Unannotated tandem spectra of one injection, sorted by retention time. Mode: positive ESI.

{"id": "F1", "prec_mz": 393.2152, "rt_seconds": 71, "mass": [116.0443,128.0822,156.0425,164.0851,194.1005,196.1126,198.0940,212.1106,230.1219,231.1269,231.1512,248.1355,307.1539,309.1693,310.1730,339.1859,355.1773,357.1918], "ab": [48,49,46,164,59,108,68,297,999,137,64,47,204,356,85,51,179,84]}

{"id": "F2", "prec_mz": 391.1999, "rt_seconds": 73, "mass": [116.0435,164.0849,194.0994,196.0768,196.1141,212.1101,216.1030,229.1380,230.1218,231.1249,242.0881,248.1371,307.1529,308.1560,309.1684,355.1766,357.1907,373.1873], "ab": [90,283,87,81,77,212,65,91,999,103,86,62,335,56,357,302,108,60]}

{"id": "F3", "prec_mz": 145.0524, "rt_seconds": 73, "mass": [77.0062,84.0183,91.0254,95.0188,101.0115,104.0207,105.0135,113.0020,117.0311,118.0433,119.0228,120.0251,128.0239,129.0249,130.0155,145.0534], "ab": [40,49,74,35,43,54,31,66,64,49,25,24,999,170,44,256]}

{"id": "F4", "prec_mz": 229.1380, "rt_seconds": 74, "mass": [70.0335,72.0489,84.9315,86.0665,116.0438,132.0743,143.0610,155.0638,184.0580,185.0527,189.1083,196.0873], "ab": [295,578,35,518,999,44,40,59,37,66,34,83]}

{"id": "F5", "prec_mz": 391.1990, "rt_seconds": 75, "mass": [86.0666,116.0442,164.0853,168.0813,189.0237,191.0030,194.0968,196.1140,212.1094,229.1382,230.1217,231.1244,231.1557,233.0167,307.1525,309.1680,355.1777,373.1841], "ab": [55,81,178,57,68,84,54,60,152,55,999,82,51,99,375,294,276,48]}

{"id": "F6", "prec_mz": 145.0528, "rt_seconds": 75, "mass": [77.0076,91.0248,101.0109,104.0230,105.0141,111.9927,113.0019,115.0280,118.0371,119.0229,128.0239,129.0245,145.0533], "ab": [69,123,34,52,77,37,39,34,56,49,999,244,343]}

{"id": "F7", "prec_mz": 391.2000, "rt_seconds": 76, "mass": [98.9478,116.0446,143.0141,164.0846,171.0112,189.0243,191.0026,194.0977,209.0143,212.1094,230.1216,231.1238,307.1526,308.1580,309.1685,337.1655,355.1765,356.1812], "ab": [59,86,61,207,89,120,75,70,77,150,999,93,272,76,197,49,297,59]}

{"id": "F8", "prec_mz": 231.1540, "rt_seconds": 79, "mass": [70.0347,72.0488,73.0497,86.0666,105.0420,115.0286,116.0447,119.0601,129.0474,132.0766,143.0633,145.0365,145.0784,155.0646,157.0777,159.0590,173.1123], "ab": [76,999,22,255,26,42,213,26,27,63,24,23,56,24,22,23,24]}

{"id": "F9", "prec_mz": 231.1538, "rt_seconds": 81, "mass": [70.0326,72.0486,86.0661,105.0413,116.0435,117.0456,128.0358,129.0444,131.0617,132.0767,142.0541,142.9778,145.0399,145.0792,155.0633,156.0716,157.0813,159.0934], "ab": [101,999,107,70,305,38,47,56,37,66,33,33,59,31,49,47,37,36]}

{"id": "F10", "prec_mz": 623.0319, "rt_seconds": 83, "mass": [289.9309,331.9434,351.9506,353.9459,393.9622,413.9709,415.9649,455.9821,457.9770,475.9889,477.9846,478.9800,540.0030,541.0063,558.0143,623.0317], "ab": [37,97,55,44,149,80,104,141,51,138,302,42,828,95,244,999]}

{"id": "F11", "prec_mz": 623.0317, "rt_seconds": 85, "mass": [289.9298,331.9415,351.9509,393.9633,413.9695,415.9640,455.9820,457.9803,475.9888,477.9840,478.9800,540.0028,541.0069,558.0131,623.0312], "ab": [45,77,49,150,93,83,126,44,131,275,39,734,97,251,999]}

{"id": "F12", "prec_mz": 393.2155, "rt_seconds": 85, "mass": [116.0452,150.0684,164.0860,182.0973,198.0939,210.0938,212.1090,216.1055,217.1085,230.1219,231.1238,231.1537,307.1549,309.1689,310.1719,339.1817,355.1766,357.1910], "ab": [98,449,144,178,174,106,220,684,107,999,134,115,288,625,120,189,216,234]}

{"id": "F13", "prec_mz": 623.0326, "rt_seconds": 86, "mass": [269.9226,331.9441,351.9509,353.9488,393.9626,413.9694,415.9650,455.9818,457.9785,475.9896,477.9854,540.0032,541.0057,558.0154,623.0317], "ab": [37,89,45,38,157,80,94,128,45,155,309,771,96,248,999]}

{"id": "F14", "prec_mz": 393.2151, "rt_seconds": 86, "mass": [116.0438,150.0679,159.0658,164.0871,180.0816,182.0975,198.0947,210.0947,212.1105,216.1047,217.1072,230.1226,307.1533,309.1686,310.1726,339.1794,355.1766,357.1923], "ab": [93,449,90,198,154,205,261,206,232,917,133,971,398,999,123,195,246,304]}

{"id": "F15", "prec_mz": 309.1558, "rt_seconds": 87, "mass": [105.0410,150.0698,152.9678,157.0798,178.0513,187.0601,188.0529,189.1121,307.1480,309.1554], "ab": [49,47,48,70,55,53,45,47,102,999]}

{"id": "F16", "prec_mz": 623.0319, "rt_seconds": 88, "mass": [287.9352,331.9439,351.9499,353.9466,373.9563,393.9645,395.9579,413.9672,415.9654,455.9826,457.9793,475.9890,477.9849,540.0040,541.0071,558.0162,623.0319], "ab": [42,87,59,41,39,174,50,121,107,152,52,147,287,891,91,255,999]}

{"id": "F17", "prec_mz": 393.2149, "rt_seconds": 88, "mass": [116.0452,150.0683,164.0864,180.0808,182.0965,198.0935,210.0946,212.1113,216.1062,230.1224,231.1250,231.1521,307.1528,309.1688,310.1733,339.1808,355.1752,357.1905], "ab": [104,579,205,140,213,274,102,207,805,999,102,108,395,797,153,194,281,198]}

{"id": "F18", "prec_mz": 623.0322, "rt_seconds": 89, "mass": [125.9645,269.9224,289.9300,290.9155,331.9421,351.9521,393.9638,413.9697,415.9657,455.9818,457.9771,475.9887,477.9850,540.0031,541.0039,558.0138,623.0312], "ab": [39,35,63,39,92,91,189,128,147,167,41,180,320,884,89,252,999]}

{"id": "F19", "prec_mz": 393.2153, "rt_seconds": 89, "mass": [116.0448,150.0671,164.0858,180.0811,182.0986,198.0938,210.0958,212.1104,216.1060,217.1084,230.1219,231.1226,307.1526,309.1692,310.1744,339.1791,355.1757,357.1915], "ab": [89,446,180,171,167,232,122,240,723,90,999,112,431,881,106,237,210,221]}

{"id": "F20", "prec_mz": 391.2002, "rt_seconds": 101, "mass": [150.0693,164.0833,182.0961,194.0961,198.0914,212.1090,216.1061,229.1366,230.1215,231.1251,248.1388,307.1529,308.1581,309.1669,339.1824,355.1767,356.1768,357.1936], "ab": [144,130,103,72,100,111,171,74,999,157,80,384,83,247,79,296,68,81]}

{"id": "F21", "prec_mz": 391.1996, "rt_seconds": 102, "mass": [150.0668,164.0832,184.0775,194.0959,196.1119,198.0955,212.1095,213.1159,216.1065,229.1365,230.1220,231.1277,242.0887,248.1346,258.1196,307.1546,309.1734,355.1750], "ab": [116,81,72,81,53,68,213,55,115,73,999,149,45,39,68,343,132,311]}

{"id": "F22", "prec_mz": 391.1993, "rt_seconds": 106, "mass": [116.0452,120.0541,150.0689,164.0833,168.0803,194.0999,195.1017,202.1096,212.1108,229.1452,230.1223,231.1233,248.1356,307.1530,309.1647,355.1765,356.1818,373.1854], "ab": [93,63,124,113,54,93,58,55,111,90,999,126,73,434,55,305,75,66]}

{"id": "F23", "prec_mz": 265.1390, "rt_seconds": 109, "mass": [84.9281,93.0413,103.0265,105.0430,118.0604,120.0547,121.0574,130.9774,136.0386,144.0247,159.0934], "ab": [22,22,147,20,21,999,108,25,81,26,23]}

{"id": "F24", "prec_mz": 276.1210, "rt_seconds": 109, "mass": [91.0246,95.0596,112.9638,118.0367,123.0538,130.0401,132.0550,144.0577,145.0792,146.0363,147.0439,159.0682,170.0399,187.0672,188.0505,189.0522,191.0656,205.0822], "ab": [64,50,52,119,47,127,110,144,59,668,107,75,95,52,999,134,76,66]}

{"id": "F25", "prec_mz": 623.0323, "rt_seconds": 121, "mass": [321.1195,322.1231,323.1310,331.9424,351.9517,353.9460,373.9565,393.9647,413.9723,415.9659,455.9835,457.9783,475.9896,477.9843,540.0036,541.0060,558.0145,623.0320], "ab": [427,266,76,89,76,50,46,160,100,89,149,59,151,315,790,87,233,999]}

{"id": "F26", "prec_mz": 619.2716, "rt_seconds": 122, "mass": [319.1042,321.1197,322.1232,323.1270,331.9446,339.1298,393.9641,413.9701,415.9656,455.9802,475.9890,477.9848,540.0037,541.0037,558.0151], "ab": [22,999,167,25,22,23,58,41,34,43,53,100,306,28,94]}

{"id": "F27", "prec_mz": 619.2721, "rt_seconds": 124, "mass": [319.1031,321.1197,322.1238,323.1264,331.9445,351.9493,393.9654,413.9691,415.9680,455.9810,475.9894,477.9848,540.0032,541.0043,558.0164], "ab": [24,999,172,23,31,28,73,45,40,58,76,128,352,24,109]}

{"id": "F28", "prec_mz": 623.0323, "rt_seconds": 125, "mass": [289.9326,291.9275,321.1192,322.1237,327.1683,331.9436,351.9495,393.9631,413.9699,415.9652,455.9806,457.9763,475.9900,477.9847,540.0026,541.0066,558.0145,623.0321], "ab": [54,37,158,110,38,83,50,153,95,106,137,41,145,249,727,78,216,999]}

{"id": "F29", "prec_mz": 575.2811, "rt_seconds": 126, "mass": [275.1141,277.1278,278.1323,293.1613,295.1392,305.1228,319.1047,320.1110,321.1193,322.1234,323.1286], "ab": [27,399,56,97,57,20,71,22,999,150,58]}

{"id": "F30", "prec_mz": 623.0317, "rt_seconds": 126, "mass": [289.9309,291.9276,321.1187,331.9417,333.9415,351.9529,393.9627,413.9692,415.9655,455.9828,457.9793,475.9882,477.9844,478.9821,540.0032,541.0061,558.0148,623.0314], "ab": [69,39,43,90,42,64,170,125,116,172,57,176,282,36,842,103,279,999]}

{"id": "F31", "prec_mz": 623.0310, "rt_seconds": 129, "mass": [289.9297,331.9417,351.9521,393.9627,413.9698,415.9654,455.9825,457.9759,475.9887,477.9841,540.0031,541.0062,558.0134,623.0311], "ab": [46,72,57,134,90,104,139,49,174,268,789,84,214,999]}

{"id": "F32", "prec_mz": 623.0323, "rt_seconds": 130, "mass": [289.9311,331.9434,351.9500,393.9632,413.9699,415.9643,455.9832,457.9780,475.9878,477.9843,478.9778,540.0038,541.0055,558.0127,623.0320], "ab": [52,88,45,167,92,119,121,63,165,295,38,756,86,229,999]}

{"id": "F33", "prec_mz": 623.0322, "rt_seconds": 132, "mass": [269.9208,289.9290,291.9245,331.9436,351.9471,353.9483,393.9630,413.9679,415.9650,455.9832,457.9793,475.9904,477.9845,478.9809,540.0040,541.0034,558.0144,623.0312], "ab": [38,41,39,99,50,41,173,118,119,141,45,192,299,37,829,103,262,999]}

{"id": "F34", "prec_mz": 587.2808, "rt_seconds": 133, "mass": [303.1066,304.1103,305.1237,306.1256,307.1385,309.1552,323.1357,324.1371], "ab": [39,22,999,186,106,111,204,39]}

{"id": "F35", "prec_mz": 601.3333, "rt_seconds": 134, "mass": [98.0311,126.0301,167.0958,195.0941,213.1051,292.1525,305.1235,310.1647,311.1675,319.1025,320.1058,321.1173,323.1366,407.2222,408.2241,504.2769,505.2807,601.3351], "ab": [89,216,96,350,681,88,168,974,165,288,53,184,131,999,307,252,80,382]}

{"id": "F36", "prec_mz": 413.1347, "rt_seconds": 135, "mass": [120.0392,136.0375,137.0402,162.0190,163.0213,281.0857,282.0881], "ab": [36,999,82,706,80,293,38]}

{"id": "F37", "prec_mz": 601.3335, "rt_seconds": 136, "mass": [98.0306,126.0293,167.0960,195.0937,213.1055,214.1084,305.1248,310.1645,311.1675,319.1049,321.1178,323.1348,407.2216,408.2241,409.2262,504.2795,505.2780,601.3339], "ab": [66,222,110,386,710,87,89,845,168,203,167,128,999,269,67,247,81,358]}

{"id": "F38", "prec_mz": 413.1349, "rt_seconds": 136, "mass": [120.0398,136.0371,137.0402,162.0189,163.0231,281.0868,282.0894], "ab": [37,999,53,683,44,202,24]}

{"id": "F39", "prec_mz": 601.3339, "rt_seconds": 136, "mass": [70.0337,126.0288,167.0965,195.0930,213.1055,214.1093,247.1157,305.1234,310.1638,311.1675,319.1054,321.1174,323.1371,407.2211,408.2242,504.2769,505.2828,601.3322], "ab": [70,223,120,356,707,117,75,75,929,201,154,81,136,999,297,316,91,400]}

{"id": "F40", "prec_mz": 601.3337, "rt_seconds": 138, "mass": [98.0305,116.0441,126.0296,167.0971,195.0943,196.0978,213.1050,214.1080,292.1526,310.1638,311.1677,321.1204,323.1360,407.2213,408.2238,504.2784,505.2851,601.3346], "ab": [44,46,307,93,394,72,728,73,65,703,168,57,67,999,283,308,119,315]}

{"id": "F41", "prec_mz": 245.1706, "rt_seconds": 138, "mass": [81.0386,86.0662,91.0249,102.0257,117.0464,119.0592,129.0449,131.0609,132.0763,142.0541,143.0629,144.0715,145.0773,153.0468,156.0726,157.0777,171.0958,187.0552], "ab": [71,999,77,86,89,81,90,189,135,115,108,112,191,102,164,88,105,165]}

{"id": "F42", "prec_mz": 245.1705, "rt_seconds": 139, "mass": [84.0146,86.0667,103.0249,115.0280,117.0435,119.0586,128.0364,129.0429,142.0553,143.0649,145.0394,153.0486,156.0702,157.0780,183.0986,187.0579,201.1140,228.0625], "ab": [193,999,58,67,67,106,52,58,54,133,125,69,55,73,66,249,84,58]}

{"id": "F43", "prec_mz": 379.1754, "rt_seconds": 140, "mass": [70.0331,95.0291,112.0596,113.0634,136.0378,185.0779,187.0941,188.0753,230.1209,244.0901,258.1003,268.0847,275.9958,303.1040,319.1079,323.1290,361.1639,379.1745], "ab": [968,58,999,85,366,68,56,95,61,50,51,63,47,47,59,57,48,58]}

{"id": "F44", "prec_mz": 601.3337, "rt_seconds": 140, "mass": [70.0331,98.0325,116.0448,126.0297,167.0978,195.0929,213.1058,305.1239,310.1640,311.1678,319.1056,321.1173,323.1338,407.2218,408.2254,504.2785,505.2799,601.3317], "ab": [71,80,106,198,144,387,537,215,878,134,79,156,192,999,293,263,83,286]}

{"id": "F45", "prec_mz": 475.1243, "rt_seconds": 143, "mass": [102.0261,109.0461,110.0551,168.0382,169.0418,216.0470,217.0608,261.0480,330.0802,344.1032,374.0705,375.0758,376.0675,385.1267,429.1158,430.1194,431.1288,475.1230], "ab": [336,93,65,601,66,85,57,206,113,60,999,205,148,90,938,233,203,488]}

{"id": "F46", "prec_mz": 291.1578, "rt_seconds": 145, "mass": [84.0140,84.9980,102.0276,130.0249,138.0787,162.1057,163.1091,168.0612,170.0751,180.0617,182.0777,188.1254,208.0577,216.0824,274.1313,275.1362,291.1577], "ab": [25,24,47,245,41,999,96,22,152,21,21,22,23,30,85,21,60]}

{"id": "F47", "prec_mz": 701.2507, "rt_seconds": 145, "mass": [126.0295,195.0929,213.1052,310.1647,311.1700,407.2222,408.2270,437.1541,504.2774,505.2803,569.2039,570.2098,601.3320,602.3378,611.2131,698.3911,699.3885,701.2515], "ab": [196,296,279,841,170,667,142,103,999,440,311,108,169,70,102,434,220,976]}

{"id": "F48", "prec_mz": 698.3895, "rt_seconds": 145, "mass": [195.0931,213.1056,292.1509,310.1638,311.1680,407.2213,408.2228,437.1594,479.1694,504.2775,505.2807,569.2056,570.2058,581.2058,601.3282,611.2164,683.2383,698.3869], "ab": [183,298,67,592,135,477,101,191,113,766,243,999,156,79,121,224,75,333]}

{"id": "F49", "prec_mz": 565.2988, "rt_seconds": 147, "mass": [143.0620,157.0789,173.0389,183.0966,185.1127,186.1160,187.0556,188.0591,201.1088,211.0942,217.1049,219.1206,229.1057,230.1092,247.1175,248.1209,265.1292,266.1328], "ab": [45,30,144,25,250,43,208,29,30,25,50,28,520,91,999,181,191,35]}

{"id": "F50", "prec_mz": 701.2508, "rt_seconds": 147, "mass": [195.0939,213.1055,247.1181,310.1643,407.2224,420.1303,437.1585,438.1612,479.1685,504.2766,505.2785,552.1825,569.2050,570.2068,581.2056,611.2197,698.3900,701.2507], "ab": [24,28,41,65,61,38,122,24,37,67,33,27,312,70,28,65,35,999]}

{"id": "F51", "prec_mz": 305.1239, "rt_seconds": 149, "mass": [102.0273,121.0737,130.0400,131.0609,132.0562,144.0578,145.0780,146.0368,147.0394,157.0780,159.0695,160.0720,169.0779,188.0510,189.0522,205.0779,264.1813,305.1238], "ab": [51,46,36,41,85,129,39,278,48,51,237,46,35,678,78,64,66,999]}

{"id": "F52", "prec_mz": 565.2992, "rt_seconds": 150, "mass": [173.1112,184.0875,185.1104,187.0550,201.1088,217.1055,219.1207,229.1055,239.1099,247.1164,248.1205,265.1290,281.1237,283.1394,284.1431,285.1517,305.1231,323.1383], "ab": [97,195,174,104,130,98,145,363,87,686,129,244,147,999,242,379,186,142]}

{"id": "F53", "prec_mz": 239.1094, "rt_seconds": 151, "mass": [84.0137,86.0648,93.0412,95.0573,102.0273,105.0420,119.0563,121.0374,121.0759,135.0929,143.0612,148.0887,156.0693,157.0790,159.0933,160.0571,180.1180,239.1092], "ab": [85,93,97,113,87,101,147,103,86,108,137,121,89,92,87,85,89,999]}

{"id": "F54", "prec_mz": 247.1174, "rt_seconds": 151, "mass": [86.0668,87.0695,91.0245,105.0427,109.9970,128.0368,129.0446,141.0459,142.0534,143.0618,145.0770,153.0476,155.0623,156.0701,157.0781,168.0721,170.0879,185.1130], "ab": [999,65,63,87,90,125,92,121,112,162,68,83,83,112,92,87,60,106]}

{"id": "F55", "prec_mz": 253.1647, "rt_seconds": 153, "mass": [91.0245,105.0421,117.0437,119.0593,129.0435,131.0612,133.0770,142.0535,143.0611,145.0776,155.0624,156.0703,157.0786,159.0950,171.0952,187.1287,189.1072,215.1259], "ab": [242,536,284,441,302,623,288,266,531,999,260,280,490,659,299,316,415,246]}

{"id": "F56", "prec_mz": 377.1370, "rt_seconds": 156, "mass": [172.0661,198.0474,200.0628,216.0593,243.0719,244.0749,359.1261,377.1366], "ab": [138,44,52,77,999,128,53,354]}

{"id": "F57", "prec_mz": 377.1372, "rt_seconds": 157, "mass": [130.0249,172.0660,173.0681,198.0479,200.0630,216.0586,243.0721,244.0755,359.1252,375.1186,377.1365], "ab": [21,181,27,56,57,103,999,137,50,49,304]}

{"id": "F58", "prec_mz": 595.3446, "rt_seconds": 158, "mass": [215.0887,217.1049,261.0979,305.1237,306.1294,307.1364,309.1557,310.1589,311.1685], "ab": [49,27,73,127,95,36,999,183,85]}

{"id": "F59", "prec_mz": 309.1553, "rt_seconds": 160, "mass": [91.0248,93.0405,95.0549,102.0268,119.0584,121.0753,131.0600,138.0785,142.0592,143.0626,145.0770,149.0737,159.0918,173.1116,206.1000,279.1462,307.1475,309.1547], "ab": [21,31,22,28,26,28,21,33,22,26,36,21,23,37,20,23,42,999]}

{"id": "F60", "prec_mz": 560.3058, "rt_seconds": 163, "mass": [102.0271,138.0783,140.0944,184.0882,185.0915,186.0507,216.0621,230.1373,232.0591,248.1494,277.1635,309.1543,314.1649,342.1607,359.1859,514.3015,516.3167,560.3060], "ab": [64,500,229,999,73,64,60,139,129,59,101,74,137,101,137,66,84,493]}

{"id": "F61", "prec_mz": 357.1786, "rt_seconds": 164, "mass": [102.0269,131.0610,138.0782,153.0180,158.0755,184.0885,186.0511,200.1242,203.0852,228.1209,244.1177,274.0915,284.1496,288.1102,289.1134,330.1586,355.1634,357.1776], "ab": [98,75,131,64,124,80,74,64,66,91,64,73,83,999,128,132,637,555]}

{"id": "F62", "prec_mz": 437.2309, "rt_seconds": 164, "mass": [102.0274,138.0781,151.0156,164.0853,184.0893,230.1222,244.0818,256.1538,274.1672,302.1623,314.1270,320.1720,357.1696,375.2331,419.2242,421.2376,435.1560,437.2322], "ab": [352,348,228,467,198,764,209,305,637,405,221,201,761,204,268,283,704,999]}

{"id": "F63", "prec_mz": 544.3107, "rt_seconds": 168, "mass": [109.0746,130.0252,138.0785,184.0883,197.1149,217.1411,232.0590,236.0748,265.1060,270.1707,296.1531,314.1639,326.1641,343.1917,344.1903,345.1739,361.2034,362.2050], "ab": [156,92,141,296,93,119,123,136,107,300,136,547,111,999,276,157,946,225]}

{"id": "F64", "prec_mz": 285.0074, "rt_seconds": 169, "mass": [65.0062,92.0205,93.0233,105.0427,108.0170,109.0208,110.0335,129.9916,131.0608,138.0787,143.0614,145.0777,155.9888,156.9919,157.0782,157.9851,159.0948,173.1117], "ab": [43,716,39,28,999,42,58,101,51,30,31,41,875,42,38,30,35,33]}

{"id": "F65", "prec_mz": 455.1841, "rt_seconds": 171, "mass": [102.0269,130.0246,170.0534,216.0611,239.0730,272.1530,276.1833,282.1328,286.1286,353.1764,380.1870,381.1696,382.1756,408.2184,435.2170,438.1999,452.2283,453.2300], "ab": [252,289,233,233,710,229,444,202,414,217,751,987,222,242,309,252,207,999]}

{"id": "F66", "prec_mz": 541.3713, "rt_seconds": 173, "mass": [145.0778,157.0789,173.1118,184.0873,187.1287,189.1436,199.1290,205.1404,217.1411,218.1442,235.1530,236.1566,253.1642,269.1595,331.1910,342.1609,521.2601,539.2679], "ab": [213,124,170,290,566,312,440,442,940,181,999,210,203,181,121,148,121,345]}

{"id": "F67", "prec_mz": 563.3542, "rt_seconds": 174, "mass": [102.0272,184.0877,186.0496,231.0504,232.0583,233.0594,291.1436,293.1252,293.1597,294.1624,307.1400,308.2010,311.1725,314.1642,336.1616,360.1721,361.1751,382.1692], "ab": [117,131,244,129,999,60,106,63,918,164,105,106,73,55,73,205,70,94]}

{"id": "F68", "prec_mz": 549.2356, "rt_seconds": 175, "mass": [102.0268,145.0776,171.0958,173.1116,186.0498,203.1244,217.1048,219.1202,231.1213,232.0586,233.0612,234.0556,245.1015,263.1134,266.1612,267.1450,268.1481,283.1405], "ab": [86,53,39,314,323,48,280,50,73,999,112,40,135,184,43,427,60,44]}

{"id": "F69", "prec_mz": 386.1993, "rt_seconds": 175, "mass": [95.0316,185.1127,187.1280,213.1096,230.1376,242.1379,294.1844,322.1806,323.1837,324.1960,325.1993,340.1921,341.1952,342.2033,368.1884,386.1996], "ab": [40,22,27,55,39,43,28,510,108,148,28,999,212,41,94,370]}

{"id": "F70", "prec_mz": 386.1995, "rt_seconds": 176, "mass": [95.0315,185.1126,187.1286,213.1094,230.1374,242.1388,294.1848,322.1804,323.1832,324.1955,325.1996,340.1919,341.1951,342.2032,368.1878,386.1996], "ab": [60,26,28,64,47,48,35,563,128,154,25,999,209,48,94,358]}

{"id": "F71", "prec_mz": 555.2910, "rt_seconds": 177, "mass": [138.0783,184.0881,216.0625,267.1448,282.1344,288.1437,289.1284,290.1318,291.1438,292.1465,293.1597,307.1398,308.1427,338.1851,341.1762,343.1912,356.1409,553.2811], "ab": [79,238,50,50,72,47,999,172,485,55,58,262,43,39,63,55,44,31]}

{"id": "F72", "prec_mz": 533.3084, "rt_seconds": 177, "mass": [136.0371,175.1277,184.0883,187.1286,203.1246,216.0623,221.1373,231.1224,249.1337,265.1280,266.1604,267.1450,268.1484,269.1565,272.1505,300.1474,308.2004,318.1592], "ab": [82,80,69,93,185,126,82,190,109,58,77,999,197,61,98,88,107,96]}

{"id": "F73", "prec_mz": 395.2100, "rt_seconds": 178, "mass": [130.0248,185.1122,203.1239,208.0415,213.1092,230.1372,231.1223,248.1495,268.1558,286.1673,296.1525,314.1636,315.1672,332.1757,341.2135,342.1595,377.2345,395.2097], "ab": [541,481,435,225,234,851,262,797,821,999,413,901,216,681,214,426,239,302]}

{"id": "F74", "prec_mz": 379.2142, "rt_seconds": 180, "mass": [84.0508,86.0297,130.0253,187.1284,207.0578,230.1372,231.1388,232.1517,242.1377,248.1495,274.1642,292.1748,296.1882,341.2114,342.2092,359.2215,377.2348,379.2151], "ab": [716,142,157,236,157,760,162,162,192,178,135,136,252,999,287,262,858,141]}

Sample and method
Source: Russula americana or rhodocephala
Acquired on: impact HD
Sample: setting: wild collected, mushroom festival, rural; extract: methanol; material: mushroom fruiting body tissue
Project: Mount Pisgah Mushrooms 2019 Samples
Accession: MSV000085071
